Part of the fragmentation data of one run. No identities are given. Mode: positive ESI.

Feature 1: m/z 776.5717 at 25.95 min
501.268 100
776.579 29
502.270 15
423.293 12
524.269 9
591.346 9
375.248 8
480.334 7
302.132 7
424.357 6

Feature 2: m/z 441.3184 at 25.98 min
315.187 100
324.092 73
441.313 67
291.227 54
107.076 49
301.156 36
109.118 31
369.273 29
133.082 24
325.089 23

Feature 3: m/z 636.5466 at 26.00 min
636.539 100
634.451 41
617.424 37
618.427 19
491.286 11
291.232 11
112.086 6
523.453 5
335.258 5
619.434 5

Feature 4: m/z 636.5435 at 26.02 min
636.540 100
634.449 41
617.425 38
618.428 18
491.279 9
291.230 7
121.064 5
112.086 5
523.456 5
619.431 5

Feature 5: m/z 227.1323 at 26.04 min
121.066 100
80.216 12
126.758 12

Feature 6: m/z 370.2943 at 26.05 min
121.063 100
103.052 33
91.048 23
104.057 12
227.124 11
93.064 11
122.064 10
291.225 8
133.106 8
327.069 8

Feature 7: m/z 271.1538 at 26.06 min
121.055 100
254.234 71
160.121 47
128.954 21

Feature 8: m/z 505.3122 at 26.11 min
505.313 100
359.205 26
485.346 15
291.231 13
360.208 13
486.348 9
292.240 6
455.345 5
335.261 4
133.082 4

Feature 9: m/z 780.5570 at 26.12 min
780.549 100
261.224 12
763.513 10
764.510 8
663.293 5
343.121 5
375.249 4
457.356 4
488.329 4
517.675 3

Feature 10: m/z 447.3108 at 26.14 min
447.310 100
411.290 54
331.244 53
365.312 51
429.284 50
291.182 47
329.217 43
309.248 42
404.230 42
289.040 40

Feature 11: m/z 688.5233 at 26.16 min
688.515 100
503.305 89
504.317 20
309.180 12
425.292 11
362.165 10
423.314 10
343.136 9
375.261 9
671.504 8

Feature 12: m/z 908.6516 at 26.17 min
261.219 100
668.289 82
665.428 79
270.104 74
511.240 58
849.669 57
603.220 54
323.194 53
492.289 53
560.309 53

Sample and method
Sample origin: Bacteria (unidentified marine isolate)
Acquired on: micrOTOF-Q II
Study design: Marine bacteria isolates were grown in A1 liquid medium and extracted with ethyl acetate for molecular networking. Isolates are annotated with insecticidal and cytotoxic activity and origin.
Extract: ethyl acetate
Material: bacterial culture extract
Insecticidal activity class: C
Method: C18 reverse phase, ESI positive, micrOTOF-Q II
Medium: A1 liquid medium
Project: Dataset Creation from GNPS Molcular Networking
